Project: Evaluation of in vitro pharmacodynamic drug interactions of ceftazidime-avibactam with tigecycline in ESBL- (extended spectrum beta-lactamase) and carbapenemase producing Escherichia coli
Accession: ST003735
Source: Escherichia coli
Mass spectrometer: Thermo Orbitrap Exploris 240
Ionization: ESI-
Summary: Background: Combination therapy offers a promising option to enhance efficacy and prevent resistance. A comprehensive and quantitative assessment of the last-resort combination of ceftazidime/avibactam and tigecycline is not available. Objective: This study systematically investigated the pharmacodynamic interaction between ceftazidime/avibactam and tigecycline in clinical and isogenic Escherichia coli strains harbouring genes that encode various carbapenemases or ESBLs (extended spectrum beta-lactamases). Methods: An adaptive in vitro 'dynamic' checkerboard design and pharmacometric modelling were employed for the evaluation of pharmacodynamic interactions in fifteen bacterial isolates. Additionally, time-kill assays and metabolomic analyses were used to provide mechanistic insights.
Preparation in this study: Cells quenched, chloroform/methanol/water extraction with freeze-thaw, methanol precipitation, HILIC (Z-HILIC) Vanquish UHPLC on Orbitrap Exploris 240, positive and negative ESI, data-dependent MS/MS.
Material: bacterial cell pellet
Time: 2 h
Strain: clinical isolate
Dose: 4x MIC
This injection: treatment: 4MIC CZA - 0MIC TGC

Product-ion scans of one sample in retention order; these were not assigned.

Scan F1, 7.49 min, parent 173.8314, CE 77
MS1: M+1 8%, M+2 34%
43.3727 [171]; 51.3994 [209]; 64.2195 [177]; 114.1188 [163]; 168.6859 [200]; 173.8316 [1000]

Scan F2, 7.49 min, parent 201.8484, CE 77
59.0139 [1000]; 60.0174 [155]; 61.9885 [818]; 158.0376 [91]

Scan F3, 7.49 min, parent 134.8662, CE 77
44.7488 [21]; 49.6525 [21]; 77.2420 [22]; 134.8656 [1000]

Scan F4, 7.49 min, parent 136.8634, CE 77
60.9822 [61]; 136.8629 [1000]

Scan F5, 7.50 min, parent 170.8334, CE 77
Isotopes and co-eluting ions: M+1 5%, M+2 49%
103.0996 [8]; 134.1555 [8]; 170.8335 [1000]

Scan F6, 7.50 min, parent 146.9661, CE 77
45.9936 [31]; 61.9885 [1000]

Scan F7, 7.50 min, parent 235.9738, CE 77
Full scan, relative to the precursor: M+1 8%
59.0139 [1000]; 113.4689 [36]; 141.5527 [39]; 173.7913 [40]; 181.0338 [44]; 190.2582 [45]; 214.4507 [38]

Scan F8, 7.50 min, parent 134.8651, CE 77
42.9932 [18]; 57.0318 [19]; 91.9306 [21]; 134.8656 [1000]

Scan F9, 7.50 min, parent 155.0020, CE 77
45.0269 [854]; 48.6215 [896]; 60.3856 [837]; 62.4691 [746]; 72.8514 [1000]; 105.3504 [827]

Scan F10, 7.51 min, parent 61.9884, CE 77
45.9935 [68]; 61.9885 [1000]

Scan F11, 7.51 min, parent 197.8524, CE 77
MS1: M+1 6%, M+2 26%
45.9936 [36]; 61.9884 [1000]; 197.8510 [44]

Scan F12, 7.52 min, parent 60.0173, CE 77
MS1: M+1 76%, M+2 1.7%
60.0173 [1000]

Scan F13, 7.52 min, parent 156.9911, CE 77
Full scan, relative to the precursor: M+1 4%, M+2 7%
42.4819 [31]; 43.5030 [33]; 45.9084 [32]; 51.0880 [38]; 59.0139 [1000]

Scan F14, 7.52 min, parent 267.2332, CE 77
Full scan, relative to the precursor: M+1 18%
51.5833 [68]; 267.2323 [1000]

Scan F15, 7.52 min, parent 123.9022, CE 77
41.8148 [88]; 123.9025 [1000]

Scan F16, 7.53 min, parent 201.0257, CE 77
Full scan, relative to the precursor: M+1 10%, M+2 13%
59.0139 [1000]; 157.0357 [65]; 201.0256 [78]

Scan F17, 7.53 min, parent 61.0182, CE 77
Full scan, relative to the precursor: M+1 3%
61.0182 [1000]

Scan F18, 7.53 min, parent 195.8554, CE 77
45.6405 [61]; 56.7326 [77]; 61.9885 [1000]; 62.2285 [73]; 71.6519 [76]; 78.5233 [75]; 94.2461 [72]

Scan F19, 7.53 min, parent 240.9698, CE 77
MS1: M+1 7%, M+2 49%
59.0139 [1000]; 60.0861 [62]; 65.9406 [66]; 75.0671 [67]

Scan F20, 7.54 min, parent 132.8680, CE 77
40.6227 [22]; 41.8522 [23]; 46.3871 [21]; 68.7456 [22]; 132.8681 [1000]

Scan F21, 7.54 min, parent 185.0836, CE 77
72.0094 [339]; 124.0671 [785]; 168.0575 [1000]; 174.0457 [283]; 185.0838 [998]

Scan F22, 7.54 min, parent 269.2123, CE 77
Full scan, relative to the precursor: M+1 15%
173.1897 [185]; 218.9535 [172]; 269.2141 [1000]

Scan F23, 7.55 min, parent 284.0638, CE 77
72.0089 [209]; 169.0605 [215]; 186.0861 [1000]; 224.0433 [522]

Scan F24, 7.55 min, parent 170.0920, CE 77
60.0384 [461]; 76.8756 [505]; 153.0659 [1000]; 170.0914 [940]

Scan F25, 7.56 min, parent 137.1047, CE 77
48.0285 [75]; 137.1046 [1000]

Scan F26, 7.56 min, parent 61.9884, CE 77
45.9935 [68]; 61.9885 [1000]

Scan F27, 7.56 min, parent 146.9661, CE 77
45.9935 [42]; 61.9885 [1000]

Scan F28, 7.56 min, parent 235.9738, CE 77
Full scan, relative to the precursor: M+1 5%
59.0139 [1000]; 76.8630 [50]; 168.3783 [52]; 192.3255 [52]

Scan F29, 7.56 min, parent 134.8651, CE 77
64.0166 [25]; 82.1124 [27]; 134.8656 [1000]

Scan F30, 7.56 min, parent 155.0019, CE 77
55.0632 [1000]; 95.4854 [902]; 97.9227 [870]

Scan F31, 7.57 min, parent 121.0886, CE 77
57.6234 [68]; 67.3241 [66]; 121.0887 [1000]

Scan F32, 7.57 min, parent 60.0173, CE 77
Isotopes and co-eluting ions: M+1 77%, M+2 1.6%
60.0173 [1000]

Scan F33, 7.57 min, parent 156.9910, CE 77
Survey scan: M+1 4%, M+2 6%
48.0271 [34]; 59.0139 [1000]; 75.0330 [33]

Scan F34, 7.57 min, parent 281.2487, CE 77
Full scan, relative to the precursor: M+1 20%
203.9665 [23]; 281.2486 [1000]

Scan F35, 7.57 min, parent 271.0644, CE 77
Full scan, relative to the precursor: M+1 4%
50.2558 [65]; 54.8301 [73]; 59.2140 [70]; 61.9884 [1000]; 87.5788 [84]; 139.6014 [88]

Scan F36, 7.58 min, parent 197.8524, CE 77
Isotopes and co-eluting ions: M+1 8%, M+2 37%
54.8774 [64]; 61.9885 [1000]; 81.2820 [70]; 94.6013 [82]; 194.4777 [64]

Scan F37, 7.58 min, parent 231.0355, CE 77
53.4616 [107]; 66.2488 [166]; 66.6937 [120]; 77.6697 [122]; 144.5542 [132]; 202.0332 [211]; 231.0354 [1000]

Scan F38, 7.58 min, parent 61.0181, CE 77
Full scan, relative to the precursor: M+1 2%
61.0182 [1000]

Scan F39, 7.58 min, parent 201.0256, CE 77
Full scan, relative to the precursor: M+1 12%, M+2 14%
59.0139 [1000]; 157.0358 [79]; 201.0266 [56]

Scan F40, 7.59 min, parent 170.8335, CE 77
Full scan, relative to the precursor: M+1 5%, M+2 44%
59.8219 [13]; 70.4036 [13]; 73.2197 [12]; 82.4020 [14]; 90.1856 [12]; 156.1921 [13]; 170.8335 [1000]

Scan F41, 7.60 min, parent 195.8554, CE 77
45.5546 [50]; 45.9934 [46]; 61.9885 [1000]; 112.6552 [42]; 118.4205 [47]; 133.9529 [43]

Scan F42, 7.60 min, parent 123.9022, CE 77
45.1009 [71]; 57.0188 [60]; 57.4675 [62]; 60.0370 [75]; 81.5956 [63]; 123.9021 [1000]

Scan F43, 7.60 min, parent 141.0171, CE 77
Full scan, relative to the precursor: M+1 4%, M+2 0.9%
59.0140 [1000]

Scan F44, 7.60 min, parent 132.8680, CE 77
45.1744 [19]; 56.1219 [25]; 94.1084 [23]; 100.8924 [23]; 132.8681 [1000]

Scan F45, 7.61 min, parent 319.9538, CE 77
51.9944 [286]; 72.0093 [741]; 123.9806 [289]; 125.0701 [371]; 130.0399 [306]; 169.0611 [399]; 170.9078 [420]; 186.0874 [887]; 220.8627 [330]; 283.9764 [1000]; 307.7768 [314]

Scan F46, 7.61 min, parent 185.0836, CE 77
94.9352 [603]; 124.0673 [682]; 168.0569 [524]; 185.0827 [1000]

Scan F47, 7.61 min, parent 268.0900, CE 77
169.0610 [302]; 183.8889 [173]; 186.0865 [1000]; 208.0699 [307]

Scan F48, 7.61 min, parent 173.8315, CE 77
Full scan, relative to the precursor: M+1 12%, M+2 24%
97.7829 [153]; 131.4229 [144]; 134.8047 [158]; 173.8310 [1000]

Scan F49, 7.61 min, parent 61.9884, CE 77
45.9935 [69]; 61.9885 [1000]

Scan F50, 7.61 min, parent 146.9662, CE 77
45.9935 [48]; 61.9885 [1000]

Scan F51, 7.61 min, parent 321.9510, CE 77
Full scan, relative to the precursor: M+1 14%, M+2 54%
72.0092 [665]; 109.0513 [587]; 186.0859 [761]; 285.9770 [1000]

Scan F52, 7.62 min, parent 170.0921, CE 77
72.0095 [473]; 102.0617 [403]; 134.8651 [385]; 153.0657 [1000]; 167.0716 [407]; 170.0925 [557]

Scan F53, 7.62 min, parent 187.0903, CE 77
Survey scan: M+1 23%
59.0139 [899]; 70.3946 [404]; 119.2836 [444]; 170.0647 [1000]; 187.0902 [550]

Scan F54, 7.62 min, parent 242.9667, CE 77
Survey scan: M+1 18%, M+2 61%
55.9146 [130]; 59.0139 [1000]; 73.8426 [130]; 94.8448 [131]; 229.2754 [142]

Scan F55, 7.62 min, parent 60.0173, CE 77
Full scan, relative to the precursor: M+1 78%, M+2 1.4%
60.0173 [1000]

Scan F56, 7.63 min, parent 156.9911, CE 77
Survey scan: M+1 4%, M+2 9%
48.9149 [31]; 59.0140 [1000]; 96.8989 [30]

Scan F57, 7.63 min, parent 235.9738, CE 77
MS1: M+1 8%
59.0139 [1000]; 60.7255 [48]; 69.3292 [49]; 84.1978 [50]; 90.8265 [49]; 187.2534 [50]

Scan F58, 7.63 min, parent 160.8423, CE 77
49.4227 [35]; 65.7349 [39]; 87.4711 [41]; 149.4435 [42]; 154.4106 [36]; 160.8424 [1000]

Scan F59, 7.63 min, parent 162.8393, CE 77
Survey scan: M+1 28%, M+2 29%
52.0479 [34]; 61.9886 [94]; 74.0339 [34]; 162.8394 [1000]

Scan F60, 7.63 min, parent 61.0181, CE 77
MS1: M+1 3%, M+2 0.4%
61.0181 [1000]
